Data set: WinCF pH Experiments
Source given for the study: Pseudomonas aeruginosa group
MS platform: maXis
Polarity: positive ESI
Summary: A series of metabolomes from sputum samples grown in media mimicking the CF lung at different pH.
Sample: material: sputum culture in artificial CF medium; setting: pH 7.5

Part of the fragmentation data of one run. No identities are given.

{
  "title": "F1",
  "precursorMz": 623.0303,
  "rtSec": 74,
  "mzs": [149.0413, 202.9741, 232.9345, 280.8755, 291.1862, 292.9323, 326.3068, 331.9434, 338.9043, 367.1270, 395.9733, 403.1719, 444.9289, 456.0025, 475.9907, 478.0015, 505.2055, 515.4755, 540.0124, 541.0180, 599.6219, 623.0311],
  "intensities": [0.36, 0.44, 0.45, 0.35, 0.43, 0.37, 0.33, 0.45, 0.37, 0.39, 0.44, 0.47, 0.34, 0.34, 0.41, 0.52, 0.48, 0.44, 1.00, 0.34, 0.40, 0.83]
}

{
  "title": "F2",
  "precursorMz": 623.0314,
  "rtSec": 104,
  "mzs": [138.0309, 176.0709, 232.0949, 237.9797, 269.9402, 273.1504, 329.9509, 334.9345, 340.2377, 393.9730, 395.1219, 413.2607, 456.0080, 477.9889, 478.1226, 521.4366, 524.6235, 540.0063, 545.0293, 558.0060, 618.0245, 623.0339],
  "intensities": [0.34, 0.31, 0.30, 0.31, 0.25, 0.33, 0.28, 0.29, 0.32, 0.30, 0.28, 0.26, 0.27, 0.70, 0.46, 0.24, 0.37, 0.62, 0.27, 0.32, 0.32, 1.00]
}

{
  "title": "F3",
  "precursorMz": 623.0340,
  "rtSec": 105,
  "mzs": [243.9428, 246.0727, 301.0583, 304.9822, 310.0262, 351.0177, 353.9436, 389.8529, 392.8731, 407.9440, 443.0025, 475.9916, 476.9934, 482.8025, 505.2863, 527.0762, 539.9921, 540.0384, 562.7695, 582.9033, 602.0197, 623.0310],
  "intensities": [0.52, 0.72, 0.41, 0.45, 0.44, 0.50, 0.47, 0.42, 0.42, 0.48, 0.42, 0.86, 0.42, 0.39, 0.39, 0.39, 0.47, 0.47, 0.46, 0.62, 0.45, 1.00]
}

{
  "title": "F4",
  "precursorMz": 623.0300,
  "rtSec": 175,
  "mzs": [137.0609, 191.0693, 244.0931, 245.9912, 280.1461, 288.9244, 291.9293, 293.0375, 331.7766, 353.9842, 366.1561, 375.0148, 440.7162, 444.9201, 457.9708, 477.9807, 479.8275, 507.1818, 540.0026, 554.2094, 585.6460, 623.0306],
  "intensities": [0.23, 0.25, 0.33, 0.24, 0.28, 0.26, 0.25, 0.29, 0.24, 0.28, 0.24, 0.26, 0.29, 0.26, 0.22, 0.25, 0.30, 0.23, 0.38, 0.29, 0.27, 1.00]
}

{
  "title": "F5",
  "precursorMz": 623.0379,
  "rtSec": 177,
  "mzs": [192.0763, 212.9869, 226.9750, 248.9871, 251.1530, 273.2520, 302.9716, 305.9511, 307.1833, 323.9409, 331.9468, 333.9781, 337.1060, 352.9490, 374.8416, 385.2659, 386.9377, 427.1183, 475.9839, 477.9874, 619.3145, 623.0319],
  "intensities": [0.43, 0.37, 0.44, 0.48, 0.34, 0.43, 0.37, 0.43, 0.37, 0.39, 0.36, 0.37, 0.37, 0.40, 0.35, 0.40, 0.46, 0.45, 0.60, 0.37, 0.47, 1.00]
}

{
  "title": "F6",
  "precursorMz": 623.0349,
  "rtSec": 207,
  "mzs": [148.0600, 159.0395, 211.8224, 248.0033, 261.0686, 266.9827, 274.9339, 315.0725, 329.9544, 332.1462, 332.9437, 346.1148, 385.8985, 445.0882, 449.1528, 455.9824, 473.0893, 509.1718, 540.0043, 558.0469, 595.4866, 623.0386],
  "intensities": [0.40, 0.65, 0.44, 0.51, 0.53, 0.45, 0.55, 0.40, 0.91, 0.56, 0.42, 0.48, 0.57, 0.43, 0.49, 0.49, 0.52, 0.52, 1.00, 0.52, 0.52, 0.42]
}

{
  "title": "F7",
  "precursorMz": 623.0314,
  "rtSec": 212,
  "mzs": [213.1173, 252.0389, 262.8862, 274.7061, 282.9779, 289.9490, 309.2106, 343.1069, 345.1867, 393.9646, 413.9676, 456.9884, 457.9778, 475.9891, 477.9824, 522.9894, 524.7366, 531.0576, 540.1804, 540.9892, 559.0162, 623.0326],
  "intensities": [0.46, 0.36, 0.39, 0.54, 0.46, 0.61, 0.41, 0.43, 0.51, 0.47, 0.48, 0.52, 0.38, 0.49, 0.64, 0.40, 0.47, 0.39, 0.39, 0.45, 0.43, 1.00]
}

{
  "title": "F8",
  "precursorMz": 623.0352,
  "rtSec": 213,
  "mzs": [175.0356, 186.9617, 263.0991, 283.2523, 322.8434, 337.1095, 349.0385, 363.1762, 382.0381, 393.9707, 397.0244, 417.9531, 422.3128, 441.9272, 455.9948, 489.1382, 495.9941, 538.1128, 540.0034, 541.0251, 558.0461, 602.0235],
  "intensities": [0.67, 0.54, 0.53, 0.52, 0.54, 0.47, 0.56, 0.47, 0.46, 0.47, 0.47, 0.47, 0.47, 0.53, 1.00, 0.48, 0.51, 0.51, 0.66, 0.48, 0.56, 0.50]
}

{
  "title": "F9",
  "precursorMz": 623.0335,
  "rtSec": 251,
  "mzs": [132.9841, 163.0099, 176.0629, 245.0632, 271.9131, 288.9854, 297.9858, 301.1787, 309.9630, 326.9355, 349.9716, 395.9624, 403.2198, 414.9880, 415.9847, 435.0883, 439.1321, 451.1688, 491.1102, 540.0047, 542.9381, 623.0347],
  "intensities": [0.33, 0.37, 0.37, 0.44, 0.37, 0.32, 0.39, 0.34, 0.30, 0.33, 0.33, 0.40, 0.34, 0.30, 0.42, 0.33, 0.32, 0.43, 0.30, 0.34, 0.48, 1.00]
}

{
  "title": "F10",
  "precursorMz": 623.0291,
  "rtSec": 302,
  "mzs": [137.0959, 162.9921, 184.0864, 279.1524, 282.1495, 284.8875, 307.1938, 347.1769, 350.9428, 351.2520, 365.1566, 377.9850, 417.1247, 436.7733, 437.3136, 454.8157, 466.0894, 499.0583, 521.8950, 540.0040, 588.9896, 623.0228],
  "intensities": [0.89, 0.66, 0.91, 0.65, 0.76, 0.82, 0.67, 0.75, 0.76, 0.68, 0.78, 0.90, 0.65, 0.72, 0.71, 0.62, 0.71, 0.63, 0.66, 1.00, 0.72, 0.80]
}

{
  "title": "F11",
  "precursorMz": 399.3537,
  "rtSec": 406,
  "mzs": [81.0717, 95.0818, 100.0745, 119.0882, 124.9951, 201.9361, 231.1329, 249.0971, 263.0897, 284.2601, 289.1748, 296.2923, 296.3479, 297.2961, 298.2996, 299.0609, 306.2818, 357.1369, 371.1985, 379.3154, 380.1253, 380.3145],
  "intensities": [0.13, 0.08, 0.11, 0.08, 0.09, 0.08, 0.07, 0.11, 0.08, 0.08, 0.09, 1.00, 0.09, 0.23, 0.15, 0.08, 0.08, 0.10, 0.09, 0.26, 0.09, 0.26]
}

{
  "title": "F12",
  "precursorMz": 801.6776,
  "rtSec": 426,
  "mzs": [99.0405, 109.1022, 123.1197, 184.0733, 184.1187, 186.0713, 264.2659, 275.2008, 293.1602, 316.9240, 357.1893, 396.8543, 418.9129, 474.7596, 486.2236, 533.3326, 590.5767, 590.8918, 602.5743, 603.5912, 661.6115, 782.6305],
  "intensities": [0.15, 0.13, 0.13, 1.00, 0.12, 0.22, 0.22, 0.17, 0.13, 0.15, 0.13, 0.13, 0.16, 0.13, 0.13, 0.13, 0.19, 0.13, 0.13, 0.23, 0.19, 0.20]
}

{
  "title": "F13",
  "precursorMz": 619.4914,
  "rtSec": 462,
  "mzs": [123.1133, 129.0999, 169.1142, 262.2458, 294.2120, 299.2530, 317.1845, 319.1898, 319.2238, 320.2206, 321.2395, 322.2445, 323.2206, 323.2548, 330.9521, 351.2898, 365.1418, 373.1815, 404.1508, 407.2738, 540.0107, 540.1030],
  "intensities": [0.09, 0.10, 0.10, 0.10, 0.12, 0.10, 0.10, 0.10, 0.14, 0.09, 1.00, 0.14, 0.09, 0.09, 0.10, 0.09, 0.11, 0.09, 0.09, 0.10, 0.10, 0.09]
}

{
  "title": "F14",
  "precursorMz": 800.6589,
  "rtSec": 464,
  "mzs": [52.9905, 130.0524, 168.2026, 184.0717, 204.0913, 225.1100, 264.2669, 265.2726, 284.8739, 346.9657, 356.3584, 406.3470, 547.2819, 590.5863, 592.5841, 602.5812, 620.5983, 621.5989, 659.5829, 675.4737, 739.0602, 782.6553],
  "intensities": [0.08, 0.08, 0.08, 1.00, 0.16, 0.07, 0.22, 0.08, 0.07, 0.08, 0.12, 0.08, 0.07, 0.12, 0.08, 0.17, 0.11, 0.07, 0.09, 0.07, 0.07, 0.12]
}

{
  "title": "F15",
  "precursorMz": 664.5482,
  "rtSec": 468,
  "mzs": [155.0142, 177.0429, 205.1151, 240.0941, 262.2552, 310.7545, 321.2396, 349.1949, 349.2543, 350.2915, 361.2758, 365.1833, 365.2622, 366.2967, 367.2185, 367.2990, 368.3507, 375.2461, 397.2427, 452.4323, 464.3102, 509.4321],
  "intensities": [0.11, 0.12, 0.11, 0.10, 0.09, 0.10, 0.47, 0.10, 0.10, 0.10, 0.12, 0.11, 0.14, 1.00, 0.11, 0.18, 0.10, 0.10, 0.11, 0.09, 0.09, 0.10]
}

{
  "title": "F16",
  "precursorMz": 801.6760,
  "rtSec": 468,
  "mzs": [145.9848, 164.9266, 184.0727, 193.7801, 218.0795, 264.2661, 265.2706, 282.2752, 549.4189, 590.5913, 591.5845, 602.5823, 603.5175, 603.5961, 620.5947, 621.5892, 659.5900, 660.5925, 661.6150, 662.6200, 782.6595, 801.6849],
  "intensities": [0.09, 0.11, 1.00, 0.09, 0.09, 0.52, 0.25, 0.09, 0.08, 0.10, 0.11, 0.16, 0.09, 0.16, 0.27, 0.14, 0.11, 0.09, 0.10, 0.09, 0.27, 0.09]
}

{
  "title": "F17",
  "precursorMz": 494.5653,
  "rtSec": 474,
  "mzs": [112.1316, 115.0937, 121.0725, 132.9817, 164.9162, 199.0535, 209.1861, 216.1812, 221.1163, 235.1025, 243.2242, 243.2831, 250.1804, 251.1844, 279.1953, 297.1557, 311.1502, 330.1130, 338.2638, 359.2131, 417.2908, 494.5640],
  "intensities": [0.14, 0.17, 0.18, 0.14, 0.24, 0.12, 0.15, 0.11, 0.12, 0.12, 0.13, 0.17, 0.12, 0.12, 0.15, 0.12, 0.11, 0.13, 0.13, 0.12, 0.14, 1.00]
}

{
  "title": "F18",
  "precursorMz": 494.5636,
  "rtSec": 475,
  "mzs": [122.0544, 140.0724, 152.1515, 155.0091, 185.0802, 223.1994, 225.1936, 234.1617, 245.1876, 257.1807, 258.2785, 269.1111, 279.1623, 279.2287, 303.1447, 326.1666, 326.2205, 332.1316, 347.1990, 375.2767, 416.1711, 494.5651],
  "intensities": [0.09, 0.09, 0.11, 0.10, 0.12, 0.10, 0.10, 0.10, 0.11, 0.09, 0.09, 0.13, 0.11, 0.11, 0.13, 0.12, 0.10, 0.11, 0.10, 0.09, 0.11, 1.00]
}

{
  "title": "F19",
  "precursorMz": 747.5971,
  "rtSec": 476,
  "mzs": [109.1023, 125.0008, 138.0543, 151.1504, 171.0997, 184.0725, 185.0752, 204.0817, 239.1526, 263.2421, 360.8544, 366.3734, 373.9651, 377.2182, 381.3240, 411.2831, 603.5395, 605.5519, 606.5455, 632.6508, 633.6043, 709.3727],
  "intensities": [0.05, 0.07, 0.05, 0.05, 0.05, 1.00, 0.06, 0.09, 0.06, 0.06, 0.06, 0.05, 0.06, 0.06, 0.05, 0.06, 0.10, 0.15, 0.08, 0.07, 0.06, 0.05]
}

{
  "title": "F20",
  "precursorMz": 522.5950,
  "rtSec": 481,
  "mzs": [83.0832, 133.0665, 150.0231, 151.1159, 153.0772, 184.0700, 206.0753, 221.0069, 251.1560, 264.2772, 265.2766, 279.1620, 286.3082, 309.0743, 331.2335, 355.3167, 381.3246, 425.4025, 426.2639, 433.2612, 478.8335, 522.5927],
  "intensities": [0.14, 0.12, 0.11, 0.12, 0.15, 0.13, 0.10, 0.14, 0.12, 0.11, 0.11, 0.15, 0.21, 0.09, 0.15, 0.11, 0.16, 0.09, 0.13, 0.12, 0.12, 1.00]
}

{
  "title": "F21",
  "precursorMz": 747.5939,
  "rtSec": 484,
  "mzs": [138.0538, 184.0716, 185.0727, 227.1580, 263.1801, 264.2690, 265.2529, 291.2203, 310.3150, 350.2658, 363.2450, 363.2904, 423.1472, 447.2986, 468.6942, 485.2209, 577.5070, 603.5330, 604.5305, 605.5509, 606.5433, 747.5855],
  "intensities": [0.10, 1.00, 0.16, 0.10, 0.07, 0.13, 0.12, 0.10, 0.08, 0.07, 0.12, 0.08, 0.08, 0.08, 0.07, 0.08, 0.12, 0.23, 0.08, 0.31, 0.19, 0.10]
}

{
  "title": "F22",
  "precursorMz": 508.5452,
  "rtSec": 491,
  "mzs": [85.0958, 91.0541, 95.0826, 104.1048, 121.0638, 133.0965, 148.0939, 184.0702, 201.9360, 209.1863, 218.8904, 256.2670, 257.2732, 264.2710, 278.2265, 293.1160, 349.2876, 369.3241, 388.1706, 399.2856, 506.3587, 508.5457],
  "intensities": [0.12, 0.21, 0.12, 0.14, 0.12, 0.12, 0.16, 0.15, 0.13, 0.14, 0.13, 0.14, 0.13, 0.15, 0.14, 0.13, 0.15, 0.14, 0.13, 0.13, 0.13, 1.00]
}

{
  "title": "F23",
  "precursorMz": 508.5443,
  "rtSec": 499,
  "mzs": [88.0720, 140.0777, 147.0580, 147.0821, 182.1819, 184.0757, 187.8491, 189.1209, 192.7742, 197.1262, 222.9087, 229.2179, 239.1250, 245.2252, 256.2987, 273.1768, 284.2943, 352.2515, 377.2050, 436.1176, 491.4498, 508.5450],
  "intensities": [0.11, 0.09, 0.11, 0.12, 0.09, 0.09, 0.08, 0.08, 0.10, 0.08, 0.10, 0.09, 0.08, 0.09, 0.09, 0.09, 0.08, 0.08, 0.08, 0.09, 0.08, 1.00]
}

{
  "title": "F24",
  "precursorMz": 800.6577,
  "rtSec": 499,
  "mzs": [92.0713, 133.0859, 142.0107, 155.0092, 184.0724, 247.2513, 252.2687, 264.2672, 265.2687, 282.2760, 537.5092, 590.5897, 602.5876, 603.5897, 604.5932, 620.5941, 621.6010, 622.6121, 659.5918, 782.6577, 783.6455, 784.6506],
  "intensities": [0.05, 0.07, 0.05, 0.06, 1.00, 0.05, 0.06, 0.49, 0.10, 0.08, 0.06, 0.10, 0.31, 0.15, 0.09, 0.12, 0.09, 0.07, 0.06, 0.05, 0.12, 0.07]
}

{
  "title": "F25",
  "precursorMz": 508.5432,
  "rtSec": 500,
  "mzs": [81.0663, 107.0501, 116.0683, 117.0770, 156.0405, 173.0557, 178.1104, 191.1216, 203.1015, 212.9899, 225.1429, 227.0769, 232.1281, 253.0721, 256.2650, 263.2282, 265.2251, 275.1811, 285.2992, 291.2234, 505.3463, 508.5440],
  "intensities": [0.06, 0.07, 0.06, 0.06, 0.06, 0.06, 0.09, 0.07, 0.07, 0.08, 0.07, 0.06, 0.07, 0.07, 0.11, 0.07, 0.06, 0.11, 0.11, 0.08, 0.06, 1.00]
}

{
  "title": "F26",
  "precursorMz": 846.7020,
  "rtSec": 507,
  "mzs": [86.0990, 104.8933, 142.1198, 169.1865, 181.0781, 184.0725, 185.0788, 216.1230, 265.2497, 283.0152, 303.1658, 389.1884, 471.3185, 494.5601, 604.5974, 666.6344, 667.6406, 684.6544, 685.6385, 768.4705, 843.6988, 844.6866],
  "intensities": [0.07, 0.06, 0.06, 0.07, 0.06, 1.00, 0.10, 0.06, 0.06, 0.06, 0.06, 0.06, 0.06, 0.08, 0.06, 0.08, 0.12, 0.10, 0.06, 0.06, 0.08, 0.06]
}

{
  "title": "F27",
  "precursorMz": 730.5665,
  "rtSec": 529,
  "mzs": [85.1011, 89.0575, 131.0650, 133.0837, 157.0766, 177.1110, 179.1382, 184.0720, 185.0745, 265.1707, 299.2903, 361.2628, 393.3076, 466.5350, 503.2936, 588.4919, 591.5369, 619.5314, 714.5433, 730.5644],
  "intensities": [0.04, 0.11, 0.04, 0.15, 0.06, 0.13, 0.04, 1.00, 0.09, 0.04, 0.04, 0.05, 0.04, 0.04, 0.05, 0.04, 0.05, 0.04, 0.09, 0.11]
}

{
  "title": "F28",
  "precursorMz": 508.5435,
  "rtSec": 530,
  "mzs": [86.0554, 91.0534, 95.0822, 102.0941, 106.0648, 179.1752, 186.1141, 236.1332, 256.2628, 281.1411, 283.2649, 293.1354, 297.0864, 324.3444, 340.3512, 348.0541, 422.0094, 436.3939, 445.3047, 447.9640, 463.3238, 508.5424],
  "intensities": [0.08, 0.05, 0.05, 0.05, 0.06, 0.06, 0.05, 0.05, 0.08, 0.06, 0.06, 0.06, 0.05, 0.06, 0.05, 0.05, 0.07, 0.06, 0.06, 0.07, 0.06, 1.00]
}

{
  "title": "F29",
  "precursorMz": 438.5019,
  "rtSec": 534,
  "mzs": [86.0963, 95.0845, 100.0746, 101.0706, 140.0725, 187.1195, 193.1219, 195.1355, 201.1232, 212.1580, 214.1257, 214.2566, 223.1994, 242.2797, 269.2578, 275.2140, 301.2545, 341.3236, 373.3461, 418.8763, 436.2624, 438.5017],
  "intensities": [0.13, 0.10, 0.10, 0.15, 0.11, 0.16, 0.09, 0.11, 0.10, 0.10, 0.10, 0.12, 0.13, 0.11, 0.10, 0.09, 0.10, 0.12, 0.11, 0.09, 0.11, 1.00]
}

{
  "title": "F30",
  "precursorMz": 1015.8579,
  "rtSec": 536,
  "mzs": [163.0963, 184.0721, 266.2526, 312.3687, 315.2809, 351.2150, 392.2901, 428.1835, 470.4947, 494.5639, 496.3565, 497.3661, 498.3586, 505.3487, 511.3680, 518.3366, 600.5085, 666.4913, 725.5684, 726.5768, 1011.6544, 1015.8573],
  "intensities": [0.10, 0.18, 0.13, 0.12, 0.11, 0.10, 0.12, 0.11, 0.12, 0.15, 1.00, 0.49, 0.12, 0.11, 0.10, 0.11, 0.11, 0.11, 0.22, 0.23, 0.12, 0.24]
}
